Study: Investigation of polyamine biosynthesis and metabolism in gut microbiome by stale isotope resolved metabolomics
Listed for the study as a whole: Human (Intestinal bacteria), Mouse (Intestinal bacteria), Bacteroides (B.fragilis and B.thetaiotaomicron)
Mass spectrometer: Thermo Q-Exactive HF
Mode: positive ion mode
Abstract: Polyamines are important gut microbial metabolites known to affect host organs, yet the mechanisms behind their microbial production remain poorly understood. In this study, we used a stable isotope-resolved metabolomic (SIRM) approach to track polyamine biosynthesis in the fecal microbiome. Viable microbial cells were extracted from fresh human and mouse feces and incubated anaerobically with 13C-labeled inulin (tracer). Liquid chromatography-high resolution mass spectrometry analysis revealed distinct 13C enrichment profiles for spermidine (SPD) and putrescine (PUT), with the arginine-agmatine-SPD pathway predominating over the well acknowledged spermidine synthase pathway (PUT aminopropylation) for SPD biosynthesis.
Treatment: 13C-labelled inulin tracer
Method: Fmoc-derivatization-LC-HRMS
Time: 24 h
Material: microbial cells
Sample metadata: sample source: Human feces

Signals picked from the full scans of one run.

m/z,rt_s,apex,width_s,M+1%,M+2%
217.1068,288,2.3e6,7,11,-
150.0265,288,1.0e6,242,-,-
137.1323,288,9.3e5,32,-,-
130.0080,288,7.1e5,4,-,-
139.1116,289,1.5e6,25,-,-
135.0803,289,5.6e5,5,-,-
120.0237,289,9.0e5,8,-,-
173.0807,289,5.8e5,7,10,-
130.1227,289,5.4e5,7,-,-
284.1390,289,8.4e5,5,20,-
213.1594,290,1.6e6,7,14,-
247.1284,290,5.7e5,5,13,-
102.1280,290,1.3e6,10,-,-
80.0500,290,1.2e6,12,-,-
136.0214,291,1.7e6,3,-,-
130.1541,291,6.5e5,10,-,-
91.0394,291,1.7e6,3,-,-
149.0447,291,6.2e5,3,-,-
158.0599,291,5.0e5,5,-,-
101.0964,292,1.5e6,4,-,-
163.1326,292,1.5e6,33,-,-
136.0214,292,1.7e6,11,-,-
147.0650,292,8.1e5,2,-,-
118.0652,292,7.7e5,17,-,-
143.1065,292,4.8e5,12,12,-
119.0856,293,8.7e5,3,-,-
107.0857,293,5.9e5,3,-,-
448.7650,293,5.0e5,6,53,-
321.1303,293,1.5e6,7,-,-
129.0547,293,1.1e6,3,-,-
130.1545,293,6.5e5,11,-,-
130.1226,293,4.8e5,4,-,-
821.4388,293,1.0e6,6,-,-
81.0704,294,2.2e6,6,-,-
87.0809,294,7.7e5,6,-,-
101.0964,294,1.6e6,4,-,-
411.2232,294,1.1e6,6,49,-
147.0650,294,9.3e5,4,9,-
130.1548,294,5.1e5,3,-,-
79.0548,295,1.8e6,4,-,-
149.0447,295,6.4e5,3,-,-
448.3414,295,1.6e6,5,33,6
91.0394,296,1.7e6,4,-,-
95.0859,297,6.8e5,17,-,-
87.0445,297,6.0e5,66,-,-
614.3023,298,6.9e5,6,32,-
130.1540,298,6.5e5,4,-,-
79.0548,298,1.7e6,3,-,-
91.0394,298,1.6e6,3,-,-
102.1280,298,1.2e6,9,-,-
130.1226,298,4.7e5,5,-,-
130.0080,299,7.4e5,15,-,-
83.0860,299,6.8e5,15,-,-
132.1017,299,5.2e5,6,-,-
88.0761,299,4.8e5,37,-,-
262.2373,299,2.5e6,5,15,-
88.1125,300,7.3e5,40,-,-
261.1441,300,2.4e6,5,12,-
149.0447,300,1.7e6,7,-,-
197.1170,300,1.1e6,6,13,-
218.2111,300,2.3e6,5,13,-
167.0552,300,9.2e5,7,6,10
135.0803,301,1.5e6,4,-,-
135.1167,301,1.1e6,7,-,-
137.0595,301,7.0e5,57,-,-
81.0704,302,2.1e6,5,-,-
113.0962,302,5.7e5,32,-,-
234.2059,302,8.4e5,5,12,-
130.1540,303,7.7e5,9,-,-
80.0500,303,1.2e6,5,-,-
243.0872,303,1.2e6,5,17,6
102.1280,304,1.3e6,6,-,-
130.1227,304,5.2e5,4,-,-
445.2439,304,2.6e6,7,-,-
102.0916,304,7.0e5,82,-,-
889.4800,304,6.1e5,7,50,21
149.9773,305,6.5e5,59,-,-
143.1065,305,4.9e5,29,-,-
163.1326,305,2.7e6,23,10,-
552.3749,305,7.3e5,5,-,-
430.3309,306,3.0e6,5,-,-
445.7456,306,1.4e6,8,35,-
81.0704,306,2.2e6,3,-,-
107.0705,306,6.7e5,14,-,-
448.3414,307,2.0e6,6,28,6
431.3343,307,8.0e5,6,-,-
481.7522,307,2.5e6,5,50,-
101.0964,307,1.7e6,7,11,-
146.0599,308,8.8e5,3,-,-
139.1116,308,1.6e6,9,-,-
80.0500,309,1.2e6,6,-,-
130.1225,309,4.7e5,3,-,-
215.1574,309,1.2e6,5,11,6
81.0704,309,2.3e6,5,-,-
125.0961,309,5.4e5,82,-,-
102.1280,310,1.3e6,2,-,-
130.1542,310,7.2e5,7,-,-
149.0447,310,6.2e5,9,-,-
104.0499,310,1.5e6,3,-,-
88.1125,311,7.3e5,13,-,-
118.0863,312,6.2e5,26,-,-
136.0214,312,1.8e6,11,-,-
97.0651,312,5.0e5,10,-,-
91.0394,313,1.6e6,4,-,-
85.0653,313,9.5e5,33,-,-
83.0860,313,6.9e5,12,-,-
79.0548,314,1.8e6,3,-,-
101.0964,314,1.6e6,4,-,-
130.0080,314,7.3e5,20,-,-
130.1549,314,6.7e5,6,7,-
120.0236,314,9.0e5,2,-,-
87.0809,314,7.8e5,14,-,-
136.0214,315,1.7e6,3,-,-
109.1013,316,6.0e5,6,-,-
139.1115,316,1.5e6,3,-,-
100.0841,316,5.7e5,161,-,-
101.0964,317,1.5e6,3,-,-
295.1284,317,1.4e6,5,17,-
137.1323,317,8.8e5,35,-,-
91.0394,317,1.7e6,8,-,-
121.1012,318,7.4e5,46,-,-
83.0860,318,6.4e5,24,-,-
80.0500,318,1.2e6,11,-,-
109.1013,318,6.5e5,7,-,-
88.0761,318,5.1e5,9,-,-
149.0447,319,5.2e5,3,-,-
130.1541,320,7.6e5,14,-,-
88.0761,320,5.1e5,8,-,-
79.0548,320,1.8e6,3,-,-
355.1645,320,5.8e5,5,-,-
136.0214,321,1.7e6,3,-,-
120.0236,321,7.2e5,9,-,-
88.1125,321,8.0e5,10,-,-
150.0265,322,1.1e6,49,-,-
139.1115,323,1.5e6,7,-,-
87.0809,323,7.7e5,8,-,-
149.0447,324,5.4e5,3,-,-
302.1018,324,5.2e5,5,18,-
101.0964,324,1.5e6,6,-,-
130.1546,324,6.9e5,9,6,-
319.1283,324,6.6e5,6,22,-
79.0548,324,1.8e6,5,-,-
91.0394,324,1.7e6,3,-,-
129.1274,324,8.6e5,49,-,-
248.0493,324,4.8e5,6,14,-
81.0704,325,2.3e6,14,-,-
136.0214,325,1.8e6,2,-,-
79.0548,325,1.9e6,4,-,-
127.1118,326,8.1e5,15,-,-
149.9773,326,6.8e5,6,-,-
369.1802,326,9.9e5,5,25,7
331.2043,326,8.0e5,6,18,3
198.1486,326,8.1e5,5,-,-
130.1541,326,7.4e5,11,-,-
91.0394,327,1.6e6,5,-,-
80.0500,328,1.2e6,10,9,-
369.0897,328,9.2e5,5,19,3
87.0809,328,7.7e5,3,-,-
130.1547,329,6.4e5,2,-,-
149.0447,329,6.2e5,2,-,-
136.0214,329,1.7e6,2,-,-
91.0394,329,1.6e6,1,-,-
81.0704,330,2.3e6,4,-,-
130.0080,330,6.0e5,1,-,-
136.0214,331,1.7e6,5,-,-
139.1116,331,1.6e6,5,-,-
81.0704,332,2.2e6,3,-,-
149.0447,332,5.9e5,3,-,-
121.0648,332,5.8e5,237,5,-
91.0394,333,1.7e6,3,-,-
101.0964,333,1.6e6,6,-,-
144.1382,333,5.8e5,8,-,-
397.2113,334,1.3e6,5,24,-
79.0548,335,1.9e6,8,-,-
130.0080,335,6.7e5,68,-,-
87.0809,335,7.7e5,7,-,-
103.0756,335,4.7e5,218,-,-
116.0527,335,1.8e6,97,-,-
91.0394,335,1.7e6,5,-,-
102.0916,336,7.3e5,28,-,-
120.0237,336,7.0e5,23,-,-
130.1226,336,5.6e5,7,-,-
428.2165,336,5.5e5,5,32,-
136.0214,336,1.7e6,2,-,-
80.0500,336,1.2e6,25,-,-
311.1748,336,4.8e5,5,28,-
135.1166,336,1.1e6,3,-,-
317.2218,337,9.6e5,5,24,-
101.0964,337,1.4e6,2,-,-
130.1541,337,8.1e5,6,-,-
79.0548,337,1.8e6,2,-,-
129.1274,337,8.2e5,44,12,-
139.1115,338,1.5e6,5,-,-
149.0447,338,6.4e5,6,-,-
97.0651,338,5.1e5,19,-,-
136.0214,339,1.7e6,4,-,-
101.0964,339,1.5e6,2,-,-
130.1541,339,8.0e5,5,-,-
135.1166,340,1.2e6,19,-,-
87.0445,340,5.9e5,10,-,-
